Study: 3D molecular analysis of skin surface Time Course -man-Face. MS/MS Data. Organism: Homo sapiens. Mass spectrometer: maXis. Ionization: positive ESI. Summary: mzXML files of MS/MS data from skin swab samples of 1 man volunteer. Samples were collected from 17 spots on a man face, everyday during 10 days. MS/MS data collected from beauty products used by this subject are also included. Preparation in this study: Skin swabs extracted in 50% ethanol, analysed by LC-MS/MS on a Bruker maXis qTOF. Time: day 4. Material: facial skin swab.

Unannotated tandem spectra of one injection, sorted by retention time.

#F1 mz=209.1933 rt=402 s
mz: 91.052, int: 11
mz: 93.067, int: 15
mz: 96.092, int: 12
mz: 111.084, int: 14
mz: 111.131, int: 8
mz: 121.099, int: 11
mz: 122.104, int: 14
mz: 122.880, int: 15
mz: 125.127, int: 3
mz: 134.939, int: 11
mz: 135.113, int: 20
mz: 136.114, int: 16
mz: 150.129, int: 11
mz: 178.025, int: 9
mz: 191.178, int: 13
mz: 192.181, int: 8
mz: 193.155, int: 12
mz: 193.177, int: 16
mz: 207.130, int: 14
mz: 207.170, int: 11
mz: 209.191, int: 100

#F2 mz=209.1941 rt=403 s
mz: 93.067, int: 22
mz: 95.090, int: 12
mz: 111.079, int: 12
mz: 112.962, int: 13
mz: 121.099, int: 11
mz: 123.120, int: 12
mz: 125.091, int: 11
mz: 127.110, int: 12
mz: 135.114, int: 22
mz: 137.137, int: 13
mz: 139.114, int: 15
mz: 149.134, int: 15
mz: 153.016, int: 13
mz: 169.191, int: 12
mz: 177.182, int: 12
mz: 178.227, int: 11
mz: 190.110, int: 11
mz: 191.181, int: 22
mz: 192.185, int: 13
mz: 192.210, int: 13
mz: 203.057, int: 11
mz: 209.190, int: 100

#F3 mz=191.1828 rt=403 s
mz: 95.082, int: 21
mz: 100.093, int: 27
mz: 104.079, int: 20
mz: 121.099, int: 16
mz: 134.842, int: 29
mz: 135.047, int: 20
mz: 148.110, int: 17
mz: 189.140, int: 21
mz: 191.183, int: 100

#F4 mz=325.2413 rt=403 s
mz: 121.055, int: 66
mz: 131.081, int: 72
mz: 140.994, int: 58
mz: 177.975, int: 55
mz: 181.125, int: 52
mz: 186.215, int: 70
mz: 192.146, int: 54
mz: 231.060, int: 66
mz: 265.152, int: 52
mz: 266.148, int: 64
mz: 268.129, int: 99
mz: 271.198, int: 61
mz: 274.146, int: 55
mz: 277.216, int: 55
mz: 282.129, int: 60
mz: 283.226, int: 72
mz: 286.276, int: 55
mz: 291.811, int: 66
mz: 301.129, int: 66
mz: 303.295, int: 61
mz: 305.261, int: 100
mz: 323.247, int: 54

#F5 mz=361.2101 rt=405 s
mz: 95.084, int: 11
mz: 109.903, int: 8
mz: 121.027, int: 9
mz: 226.955, int: 8
mz: 241.090, int: 10
mz: 264.825, int: 7
mz: 281.107, int: 10
mz: 281.242, int: 100
mz: 282.247, int: 31
mz: 284.195, int: 6
mz: 284.266, int: 9
mz: 299.130, int: 14
mz: 301.137, int: 7
mz: 313.149, int: 7
mz: 313.674, int: 6
mz: 323.242, int: 10
mz: 325.260, int: 7
mz: 328.289, int: 12
mz: 356.313, int: 7
mz: 358.224, int: 9
mz: 359.171, int: 7
mz: 359.245, int: 12

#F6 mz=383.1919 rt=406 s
mz: 75.940, int: 70
mz: 142.933, int: 48
mz: 145.102, int: 45
mz: 152.067, int: 56
mz: 169.088, int: 40
mz: 191.138, int: 40
mz: 203.053, int: 42
mz: 236.067, int: 42
mz: 238.805, int: 66
mz: 251.958, int: 46
mz: 271.155, int: 46
mz: 299.040, int: 49
mz: 317.177, int: 49
mz: 341.223, int: 42
mz: 344.230, int: 55
mz: 360.238, int: 50
mz: 364.364, int: 55
mz: 371.181, int: 47
mz: 380.241, int: 100
mz: 380.750, int: 48
mz: 381.251, int: 43
mz: 381.310, int: 47

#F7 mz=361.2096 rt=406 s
mz: 168.175, int: 8
mz: 195.122, int: 14
mz: 224.273, int: 5
mz: 226.943, int: 9
mz: 281.247, int: 100
mz: 281.774, int: 2
mz: 282.246, int: 51
mz: 283.253, int: 8
mz: 287.068, int: 3
mz: 293.207, int: 10
mz: 300.239, int: 9
mz: 339.138, int: 10
mz: 341.201, int: 4
mz: 358.725, int: 12
mz: 358.749, int: 13
mz: 359.224, int: 9
mz: 359.272, int: 10

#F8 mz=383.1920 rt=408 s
mz: 83.907, int: 97
mz: 109.068, int: 87
mz: 133.098, int: 55
mz: 135.057, int: 70
mz: 143.012, int: 87
mz: 218.199, int: 52
mz: 238.969, int: 50
mz: 249.139, int: 65
mz: 253.149, int: 100
mz: 271.202, int: 67
mz: 286.307, int: 62
mz: 295.773, int: 80
mz: 309.294, int: 52
mz: 317.170, int: 78
mz: 319.219, int: 65
mz: 344.289, int: 53
mz: 349.267, int: 63
mz: 355.169, int: 60
mz: 359.224, int: 73
mz: 364.885, int: 60
mz: 380.736, int: 65
mz: 381.335, int: 53

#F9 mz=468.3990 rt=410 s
mz: 90.073, int: 6
mz: 123.012, int: 8
mz: 133.085, int: 7
mz: 154.081, int: 6
mz: 161.122, int: 8
mz: 177.110, int: 7
mz: 179.220, int: 7
mz: 210.114, int: 7
mz: 222.139, int: 6
mz: 239.147, int: 7
mz: 257.247, int: 6
mz: 282.798, int: 6
mz: 283.174, int: 18
mz: 302.284, int: 15
mz: 305.128, int: 7
mz: 308.140, int: 6
mz: 330.341, int: 7
mz: 409.207, int: 7
mz: 434.131, int: 7
mz: 451.362, int: 100
mz: 452.359, int: 19
mz: 465.269, int: 6

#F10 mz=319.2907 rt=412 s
mz: 81.037, int: 15
mz: 91.113, int: 15
mz: 98.944, int: 24
mz: 107.065, int: 32
mz: 107.079, int: 17
mz: 108.074, int: 22
mz: 114.139, int: 25
mz: 133.025, int: 16
mz: 133.087, int: 31
mz: 135.993, int: 17
mz: 151.097, int: 100
mz: 207.216, int: 18
mz: 213.224, int: 16
mz: 243.227, int: 16
mz: 257.244, int: 22
mz: 271.211, int: 17
mz: 279.897, int: 26
mz: 299.252, int: 21
mz: 299.729, int: 23
mz: 302.263, int: 15
mz: 317.127, int: 14
mz: 317.208, int: 52

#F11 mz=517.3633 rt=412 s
mz: 127.826, int: 3
mz: 226.943, int: 3
mz: 253.071, int: 3
mz: 299.140, int: 3
mz: 300.194, int: 3
mz: 349.825, int: 3
mz: 356.189, int: 3
mz: 356.219, int: 4
mz: 357.242, int: 3
mz: 375.172, int: 4
mz: 376.051, int: 3
mz: 382.147, int: 3
mz: 383.440, int: 3
mz: 450.184, int: 4
mz: 484.562, int: 4
mz: 496.260, int: 4
mz: 500.948, int: 3
mz: 508.895, int: 4
mz: 509.425, int: 3
mz: 514.349, int: 3
mz: 515.355, int: 3
mz: 517.371, int: 100

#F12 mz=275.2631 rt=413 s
mz: 97.098, int: 100
mz: 107.071, int: 96
mz: 133.975, int: 80
mz: 177.164, int: 91
mz: 215.179, int: 31
mz: 234.132, int: 38
mz: 257.187, int: 73
mz: 259.192, int: 76
mz: 272.160, int: 96
mz: 275.266, int: 73

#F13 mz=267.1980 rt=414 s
mz: 139.117, int: 36
mz: 154.131, int: 82
mz: 191.180, int: 80
mz: 205.187, int: 100
mz: 210.094, int: 20
mz: 219.182, int: 62
mz: 227.195, int: 24
mz: 265.130, int: 82
mz: 265.263, int: 80

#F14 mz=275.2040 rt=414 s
mz: 154.059, int: 100
mz: 157.802, int: 90
mz: 181.128, int: 71
mz: 187.071, int: 88
mz: 243.144, int: 93
mz: 273.146, int: 83

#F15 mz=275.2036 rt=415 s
mz: 185.775, int: 43
mz: 205.156, int: 25
mz: 205.196, int: 18
mz: 248.289, int: 9
mz: 255.115, int: 77
mz: 273.154, int: 100
mz: 273.181, int: 77

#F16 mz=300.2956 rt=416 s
mz: 105.069, int: 55
mz: 109.111, int: 57
mz: 155.138, int: 57
mz: 172.041, int: 61
mz: 181.155, int: 46
mz: 207.176, int: 70
mz: 224.051, int: 68
mz: 235.230, int: 55
mz: 239.231, int: 37
mz: 245.228, int: 42
mz: 249.202, int: 55
mz: 253.250, int: 41
mz: 257.247, int: 47
mz: 260.156, int: 84
mz: 263.243, int: 92
mz: 281.231, int: 95
mz: 282.090, int: 66
mz: 282.280, int: 45
mz: 283.261, int: 100
mz: 284.297, int: 47
mz: 298.187, int: 41
mz: 298.242, int: 97

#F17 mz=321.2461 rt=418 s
mz: 147.114, int: 57
mz: 193.080, int: 49
mz: 223.128, int: 62
mz: 227.964, int: 23
mz: 258.192, int: 46
mz: 259.935, int: 48
mz: 261.178, int: 46
mz: 263.199, int: 65
mz: 302.333, int: 39
mz: 305.247, int: 68
mz: 308.220, int: 55
mz: 315.680, int: 68
mz: 319.130, int: 61
mz: 319.223, int: 100

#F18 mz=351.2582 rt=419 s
mz: 97.072, int: 54
mz: 109.099, int: 54
mz: 109.855, int: 48
mz: 136.102, int: 62
mz: 137.128, int: 43
mz: 149.131, int: 62
mz: 167.884, int: 43
mz: 212.167, int: 68
mz: 234.157, int: 47
mz: 237.074, int: 51
mz: 242.204, int: 49
mz: 247.207, int: 62
mz: 285.174, int: 100
mz: 286.185, int: 57
mz: 293.143, int: 44
mz: 310.839, int: 72
mz: 316.221, int: 53
mz: 317.152, int: 57
mz: 335.298, int: 61
mz: 336.194, int: 54
mz: 347.974, int: 44
mz: 349.265, int: 89

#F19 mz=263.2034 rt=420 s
mz: 109.101, int: 84
mz: 195.803, int: 100
mz: 222.254, int: 93
mz: 231.251, int: 53
mz: 243.057, int: 42
mz: 261.103, int: 73
mz: 261.128, int: 73

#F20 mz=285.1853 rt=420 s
mz: 113.061, int: 40
mz: 113.131, int: 42
mz: 153.124, int: 19
mz: 154.128, int: 49
mz: 186.122, int: 44
mz: 206.197, int: 45
mz: 207.162, int: 24
mz: 207.193, int: 11
mz: 224.211, int: 100
mz: 233.800, int: 34
mz: 240.231, int: 44
mz: 268.123, int: 32
mz: 277.124, int: 24
mz: 280.797, int: 8
mz: 283.151, int: 47
mz: 283.227, int: 21
mz: 283.314, int: 18

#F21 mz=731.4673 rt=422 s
mz: 231.115, int: 46
mz: 244.122, int: 47
mz: 285.189, int: 44
mz: 337.191, int: 39
mz: 361.263, int: 46
mz: 413.263, int: 45
mz: 421.232, int: 34
mz: 427.205, int: 53
mz: 453.217, int: 70
mz: 472.217, int: 35
mz: 473.099, int: 35
mz: 524.280, int: 64
mz: 551.288, int: 64
mz: 593.406, int: 37
mz: 621.354, int: 56
mz: 663.459, int: 100
mz: 676.633, int: 72
mz: 678.675, int: 39
mz: 679.401, int: 45
mz: 699.414, int: 47
mz: 729.407, int: 37
mz: 729.460, int: 37

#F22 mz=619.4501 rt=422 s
mz: 81.953, int: 62
mz: 97.115, int: 58
mz: 217.030, int: 50
mz: 241.214, int: 80
mz: 294.145, int: 56
mz: 309.279, int: 55
mz: 318.170, int: 53
mz: 322.234, int: 62
mz: 368.200, int: 60
mz: 370.893, int: 56
mz: 437.267, int: 49
mz: 479.271, int: 50
mz: 509.385, int: 72
mz: 534.694, int: 60
mz: 539.371, int: 50
mz: 575.336, int: 56
mz: 578.692, int: 52
mz: 595.046, int: 61
mz: 596.659, int: 59
mz: 616.699, int: 52
mz: 617.361, int: 100
mz: 617.413, int: 60

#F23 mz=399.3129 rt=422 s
mz: 234.099, int: 44
mz: 241.232, int: 56
mz: 267.185, int: 24
mz: 279.168, int: 45
mz: 285.183, int: 89
mz: 287.179, int: 44
mz: 296.296, int: 36
mz: 300.194, int: 49
mz: 300.950, int: 48
mz: 303.288, int: 46
mz: 311.288, int: 60
mz: 327.705, int: 22
mz: 339.250, int: 39
mz: 347.224, int: 43
mz: 353.321, int: 29
mz: 361.252, int: 34
mz: 363.328, int: 35
mz: 396.270, int: 30
mz: 397.206, int: 100
mz: 397.237, int: 58
mz: 397.307, int: 81

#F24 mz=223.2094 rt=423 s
mz: 107.085, int: 26
mz: 111.078, int: 35
mz: 111.112, int: 43
mz: 120.834, int: 41
mz: 125.098, int: 31
mz: 164.096, int: 11
mz: 167.145, int: 18
mz: 171.034, int: 29
mz: 176.092, int: 22
mz: 185.997, int: 45
mz: 194.126, int: 14
mz: 200.978, int: 39
mz: 205.194, int: 100
mz: 205.261, int: 9
mz: 206.198, int: 10
mz: 208.999, int: 9

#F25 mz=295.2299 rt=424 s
mz: 149.126, int: 44
mz: 153.090, int: 32
mz: 161.827, int: 70
mz: 219.901, int: 100
mz: 226.952, int: 82
mz: 227.195, int: 88
mz: 229.128, int: 61
mz: 231.205, int: 53
mz: 243.143, int: 84
mz: 251.169, int: 58
mz: 251.207, int: 72
mz: 252.239, int: 84
mz: 257.185, int: 81
mz: 277.183, int: 82
mz: 293.166, int: 79
mz: 293.205, int: 79
mz: 293.238, int: 91

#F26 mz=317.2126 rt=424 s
mz: 111.917, int: 48
mz: 126.138, int: 23
mz: 138.130, int: 69
mz: 193.182, int: 73
mz: 223.975, int: 75
mz: 225.219, int: 63
mz: 228.228, int: 56
mz: 228.252, int: 62
mz: 250.271, int: 94
mz: 253.043, int: 63
mz: 271.204, int: 100
mz: 279.158, int: 56
mz: 286.050, int: 35
mz: 297.181, int: 77
mz: 299.262, int: 87
mz: 314.333, int: 46
mz: 315.194, int: 73
mz: 315.234, int: 62

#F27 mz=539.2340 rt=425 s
mz: 139.824, int: 9
mz: 142.936, int: 23
mz: 166.119, int: 9
mz: 285.180, int: 14
mz: 297.167, int: 8
mz: 299.195, int: 11
mz: 334.903, int: 12
mz: 352.708, int: 8
mz: 391.286, int: 11
mz: 402.076, int: 9
mz: 409.763, int: 11
mz: 425.183, int: 12
mz: 457.380, int: 9
mz: 470.238, int: 9
mz: 471.232, int: 100
mz: 471.395, int: 8
mz: 472.244, int: 23
mz: 473.241, int: 10
mz: 475.132, int: 8
mz: 513.341, int: 13
mz: 536.251, int: 9
mz: 537.369, int: 10

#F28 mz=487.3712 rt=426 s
mz: 133.075, int: 47
mz: 203.014, int: 65
mz: 207.130, int: 49
mz: 225.198, int: 47
mz: 229.191, int: 41
mz: 260.891, int: 57
mz: 265.120, int: 40
mz: 309.181, int: 41
mz: 347.321, int: 100
mz: 353.175, int: 45
mz: 378.231, int: 40
mz: 379.188, int: 43
mz: 391.310, int: 41
mz: 391.352, int: 60
mz: 392.361, int: 45
mz: 405.243, int: 53
mz: 427.114, int: 41
mz: 435.393, int: 61
mz: 452.332, int: 48
mz: 452.806, int: 64
mz: 455.653, int: 53
mz: 469.375, int: 53

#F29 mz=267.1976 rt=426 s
mz: 107.081, int: 94
mz: 111.963, int: 69
mz: 158.954, int: 100
mz: 205.201, int: 70
mz: 211.197, int: 72
mz: 225.133, int: 50
mz: 229.216, int: 63
mz: 242.870, int: 80
mz: 243.755, int: 76
mz: 253.052, int: 20
mz: 265.104, int: 63
mz: 265.133, int: 83
mz: 265.272, int: 59

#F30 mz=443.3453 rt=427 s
mz: 75.881, int: 57
mz: 97.068, int: 79
mz: 149.061, int: 93
mz: 154.937, int: 48
mz: 172.142, int: 52
mz: 183.058, int: 86
mz: 261.113, int: 86
mz: 331.760, int: 100
mz: 341.087, int: 70
mz: 361.154, int: 45
mz: 363.180, int: 41
mz: 369.274, int: 38
mz: 374.764, int: 38
mz: 379.192, int: 50
mz: 397.206, int: 59
mz: 406.149, int: 80
mz: 423.318, int: 61
mz: 429.350, int: 79
mz: 432.921, int: 61
mz: 440.269, int: 88
mz: 441.217, int: 45
mz: 441.289, int: 59
